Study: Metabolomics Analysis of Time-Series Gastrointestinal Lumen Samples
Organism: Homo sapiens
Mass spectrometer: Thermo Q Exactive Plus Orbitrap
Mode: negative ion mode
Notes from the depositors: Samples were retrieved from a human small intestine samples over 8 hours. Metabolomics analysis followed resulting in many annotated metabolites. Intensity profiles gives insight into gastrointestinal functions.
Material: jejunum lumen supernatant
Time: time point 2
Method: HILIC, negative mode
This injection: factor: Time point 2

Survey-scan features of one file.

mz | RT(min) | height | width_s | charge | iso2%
274.992 | 8.86 | 8.7e4 | 3 | - | -
388.183 | 8.86 | 8.3e4 | 3 | 1 | -
271.973 | 8.86 | 8.0e4 | 2 | - | -
115.047 | 8.86 | 7.3e4 | 4 | - | -
273.120 | 8.86 | 6.3e4 | 2 | - | -
114.018 | 8.86 | 5.2e4 | 4 | - | -
232.930 | 8.86 | 4.3e5 | 20 | - | -
233.929 | 8.86 | 1.3e5 | 17 | - | -
133.057 | 8.86 | 9.2e4 | 4 | - | -
219.063 | 8.86 | 8.7e4 | 7 | - | -
306.118 | 8.86 | 5.9e4 | 5 | - | -
303.099 | 8.86 | 5.4e4 | 4 | - | -
360.140 | 8.87 | 1.2e5 | 3 | 1 | -
185.946 | 8.87 | 8.0e4 | 17 | - | -
405.144 | 8.87 | 7.3e4 | 3 | - | -
493.192 | 8.88 | 3.7e5 | 3 | 1 | -
292.004 | 8.88 | 2.2e5 | 4 | 1 | -
107.086 | 8.88 | 3.7e5 | 3 | 1 | -
132.059 | 8.88 | 1.7e5 | 3 | 1 | -
196.975 | 8.88 | 1.4e5 | 3 | - | -
216.098 | 8.88 | 1.1e5 | 3 | - | -
112.984 | 8.89 | 3.3e5 | 2 | - | -
345.112 | 8.89 | 2.1e5 | 4 | 1 | -
100.932 | 8.89 | 1.6e5 | 3 | - | -
325.143 | 8.89 | 1.4e5 | 3 | 1 | -
248.989 | 8.89 | 8.3e4 | 5 | - | -
288.119 | 8.89 | 7.7e4 | 5 | - | -
129.040 | 8.89 | 5.6e4 | 2 | - | -
347.125 | 8.89 | 5.3e4 | 3 | - | -
130.046 | 8.89 | 3.5e5 | 4 | 1 | 16
133.065 | 8.89 | 2.5e5 | 3 | - | -
343.099 | 8.89 | 2.2e5 | 3 | 1 | -
320.111 | 8.89 | 1.1e5 | 3 | - | -
186.988 | 8.89 | 5.7e4 | 3 | - | -
121.028 | 8.89 | 5.6e4 | 95 | - | -
134.063 | 8.90 | 5.0e5 | 3 | - | -
289.992 | 8.90 | 4.7e5 | 4 | 1 | -
188.940 | 8.90 | 1.4e5 | 17 | - | -
318.099 | 8.90 | 1.0e5 | 3 | 1 | -
102.054 | 8.90 | 9.1e4 | 4 | - | -
365.081 | 8.90 | 7.0e4 | 5 | 1 | -
353.055 | 8.90 | 5.8e4 | 3 | 1 | 32
191.018 | 8.90 | 3.0e5 | 4 | - | -
128.034 | 8.90 | 1.1e5 | 4 | - | -
367.094 | 8.90 | 6.8e4 | 4 | - | -
135.047 | 8.90 | 5.2e4 | 2 | - | -
157.930 | 8.91 | 8.2e4 | 16 | - | -
133.013 | 8.91 | 1.1e5 | 5 | - | -
165.018 | 8.91 | 6.5e4 | 8 | - | -
390.869 | 8.91 | 1.2e5 | 20 | 1 | -
171.045 | 8.91 | 1.2e5 | 6 | - | -
217.051 | 8.92 | 1.9e5 | 6 | - | -
199.071 | 8.92 | 6.3e4 | 3 | - | -
105.073 | 8.92 | 3.9e5 | 2 | - | -
374.155 | 8.92 | 2.4e5 | 3 | 1 | -
100.932 | 8.92 | 1.4e5 | 4 | - | -
207.022 | 8.92 | 7.9e4 | 7 | - | -
239.064 | 8.92 | 7.0e4 | 3 | - | -
221.902 | 8.93 | 8.9e4 | 4 | - | -
116.927 | 8.94 | 3.4e5 | 8 | - | -
219.097 | 8.94 | 2.1e5 | 3 | 1 | -
61.987 | 8.94 | 1.6e5 | 7 | - | -
239.033 | 8.94 | 1.2e5 | 5 | - | -
175.071 | 8.95 | 3.9e5 | 3 | 1 | -
357.224 | 8.95 | 1.7e5 | 3 | 1 | -
332.145 | 8.95 | 5.5e4 | 3 | - | -
174.087 | 8.95 | 3.8e5 | 3 | 1 | -
131.081 | 8.95 | 1.9e5 | 3 | 1 | -
241.046 | 8.95 | 5.3e4 | 6 | 1 | -
242.075 | 8.95 | 5.3e4 | 3 | - | -
179.055 | 8.96 | 3.0e5 | 4 | 1 | -
61.987 | 8.96 | 1.9e5 | 1 | - | -
102.955 | 8.96 | 7.2e4 | 2 | - | -
101.023 | 8.97 | 1.0e5 | 28 | - | -
214.047 | 8.97 | 3.1e5 | 2 | 1 | -
89.023 | 8.98 | 3.7e5 | 2 | - | -
387.113 | 8.98 | 4.8e5 | 5 | 1 | 3
341.108 | 8.98 | 3.3e5 | 5 | 1 | -
161.044 | 8.98 | 3.0e5 | 5 | 1 | -
455.100 | 8.98 | 1.5e5 | 4 | 1 | -
404.103 | 8.98 | 1.3e5 | 5 | 1 | -
101.023 | 8.98 | 1.2e5 | 6 | - | -
274.104 | 8.98 | 6.9e4 | 3 | - | -
202.082 | 8.99 | 2.5e5 | 3 | 1 | -
100.932 | 8.99 | 1.2e5 | 1 | - | -
89.023 | 9.00 | 3.9e5 | 6 | - | -
343.123 | 9.01 | 5.5e4 | 4 | - | -
299.918 | 9.01 | 5.3e4 | 25 | - | -
379.100 | 9.01 | 1.4e5 | 4 | 1 | -
752.321 | 9.01 | 5.8e4 | 2 | 1 | -
75.007 | 9.02 | 1.0e5 | 17 | - | -
105.018 | 9.02 | 5.8e4 | 6 | - | -
116.927 | 9.03 | 3.1e5 | 2 | - | -
132.866 | 9.03 | 4.5e5 | 8 | - | -
116.024 | 9.03 | 7.6e4 | 10 | - | -
65.013 | 9.05 | 1.1e5 | 7 | - | -
107.053 | 9.05 | 8.4e4 | 8 | - | -
116.927 | 9.06 | 3.1e5 | 1 | - | -
371.118 | 9.06 | 1.3e5 | 3 | 1 | -
361.090 | 9.06 | 2.7e5 | 3 | 1 | 32
160.840 | 9.06 | 9.6e4 | 11 | - | -
325.113 | 9.06 | 7.8e4 | 3 | 1 | -
170.832 | 9.06 | 8.7e4 | 24 | - | -
100.932 | 9.07 | 1.1e5 | 7 | - | -
115.919 | 9.07 | 7.7e4 | 2 | - | -
116.927 | 9.08 | 3.0e5 | 1 | - | -
208.933 | 9.08 | 1.4e5 | 26 | - | -
203.066 | 9.08 | 1.1e5 | 2 | - | -
162.838 | 9.08 | 9.0e4 | 14 | - | -
210.930 | 9.08 | 6.6e4 | 26 | - | -
429.135 | 9.08 | 5.3e4 | 5 | - | -
363.203 | 9.08 | 8.1e4 | 5 | 1 | -
105.018 | 9.08 | 6.7e4 | 4 | - | -
343.209 | 9.09 | 1.1e5 | 3 | - | -
132.866 | 9.09 | 4.1e5 | 1 | - | -
140.984 | 9.10 | 7.1e4 | 11 | - | -
115.919 | 9.10 | 7.3e4 | 1 | - | -
102.955 | 9.11 | 1.7e5 | 17 | - | -
75.007 | 9.11 | 1.1e5 | 23 | - | -
104.952 | 9.11 | 6.4e4 | 16 | - | -
316.947 | 9.11 | 6.8e4 | 21 | 1 | -
180.972 | 9.11 | 6.8e4 | 26 | - | -
140.984 | 9.11 | 7.2e4 | 1 | - | -
61.987 | 9.12 | 1.9e5 | 11 | - | -
116.927 | 9.12 | 3.0e5 | 3 | - | -
386.240 | 9.12 | 1.1e5 | 3 | 1 | -
172.956 | 9.12 | 1.6e5 | 24 | - | -
248.959 | 9.12 | 1.2e5 | 24 | - | -
115.919 | 9.13 | 8.3e4 | 1 | - | -
96.968 | 9.14 | 6.0e4 | 9 | - | -
105.018 | 9.15 | 7.6e4 | 3 | - | -
140.984 | 9.15 | 7.2e4 | 5 | - | -
345.140 | 9.15 | 6.0e4 | 3 | 1 | -
175.071 | 9.15 | 1.7e5 | 2 | 1 | -
259.012 | 9.16 | 8.5e4 | 2 | - | -
132.866 | 9.17 | 4.8e5 | 7 | - | -
116.927 | 9.17 | 2.8e5 | 3 | - | -
419.106 | 9.17 | 1.7e5 | 3 | 1 | 31
429.135 | 9.17 | 1.2e5 | 4 | 1 | 13
406.119 | 9.17 | 1.0e5 | 4 | 1 | -
457.116 | 9.17 | 6.8e4 | 4 | - | -
531.155 | 9.17 | 6.8e4 | 3 | - | -
129.018 | 9.17 | 5.7e4 | 9 | - | -
168.835 | 9.17 | 5.7e4 | 26 | - | -
521.126 | 9.17 | 5.3e4 | 3 | 1 | 35
267.071 | 9.19 | 7.6e4 | 3 | 1 | -
389.129 | 9.19 | 3.3e5 | 4 | 1 | -
100.932 | 9.19 | 9.7e4 | 1 | - | -
89.023 | 9.20 | 3.9e5 | 13 | - | -
100.932 | 9.21 | 9.3e4 | 4 | - | -
377.166 | 9.21 | 8.3e4 | 3 | 1 | -
116.927 | 9.21 | 2.8e5 | 1 | - | -
65.013 | 9.22 | 8.5e4 | 9 | - | -
132.866 | 9.22 | 4.2e5 | 1 | - | -
105.018 | 9.22 | 7.6e4 | 2 | - | -
140.984 | 9.22 | 6.7e4 | 2 | - | -
61.987 | 9.23 | 1.7e5 | 16 | - | -
202.082 | 9.23 | 1.6e5 | 2 | 1 | -
203.066 | 9.24 | 1.2e5 | 6 | 1 | -
247.093 | 9.24 | 7.0e4 | 2 | 1 | -
140.984 | 9.24 | 6.8e4 | 6 | - | -
104.952 | 9.27 | 5.3e4 | 8 | - | -
205.082 | 9.27 | 1.8e5 | 4 | 1 | -
102.955 | 9.27 | 1.6e5 | 7 | - | -
192.927 | 9.28 | 5.4e4 | 31 | - | -
419.106 | 9.29 | 9.5e4 | 3 | 1 | 35
115.919 | 9.29 | 7.5e4 | 11 | - | -
116.927 | 9.29 | 2.6e5 | 3 | - | -
429.135 | 9.29 | 7.5e4 | 3 | 1 | -
232.093 | 9.29 | 9.4e4 | 3 | 1 | -
346.124 | 9.29 | 8.5e4 | 3 | 1 | -
161.055 | 9.30 | 1.2e5 | 2 | 1 | -
539.137 | 9.31 | 8.2e4 | 4 | - | -
105.018 | 9.32 | 8.7e4 | 2 | - | -
273.120 | 9.32 | 1.1e5 | 2 | 1 | -
274.104 | 9.32 | 7.4e4 | 2 | 1 | -
317.145 | 9.33 | 1.5e5 | 2 | 1 | -
387.113 | 9.33 | 2.9e5 | 12 | 1 | -
455.100 | 9.33 | 7.2e4 | 12 | 1 | -
341.108 | 9.33 | 3.1e5 | 4 | 1 | 3
404.103 | 9.33 | 8.3e4 | 12 | - | -
409.095 | 9.33 | 5.2e4 | 12 | - | -
275.088 | 9.34 | 8.0e4 | 3 | 1 | -
188.066 | 9.35 | 6.2e4 | 3 | - | -
140.984 | 9.36 | 6.2e4 | 3 | - | -
116.927 | 9.36 | 2.5e5 | 6 | - | -
105.018 | 9.38 | 8.6e4 | 2 | - | -
100.932 | 9.38 | 8.9e4 | 7 | - | -
65.013 | 9.38 | 8.9e4 | 3 | - | -
304.114 | 9.38 | 7.4e4 | 2 | 1 | -
293.005 | 9.38 | 6.3e4 | 5 | - | -
134.041 | 9.39 | 2.4e5 | 2 | - | -
87.007 | 9.39 | 8.1e4 | 28 | - | -
140.984 | 9.39 | 5.7e4 | 6 | - | -
233.077 | 9.39 | 2.6e5 | 2 | 1 | -
251.070 | 9.39 | 5.6e4 | 3 | - | -
91.058 | 9.40 | 2.6e5 | 3 | - | -
225.017 | 9.40 | 1.9e5 | 5 | 1 | -
96.968 | 9.40 | 1.2e5 | 14 | - | -
100.932 | 9.40 | 9.3e4 | 25 | - | -
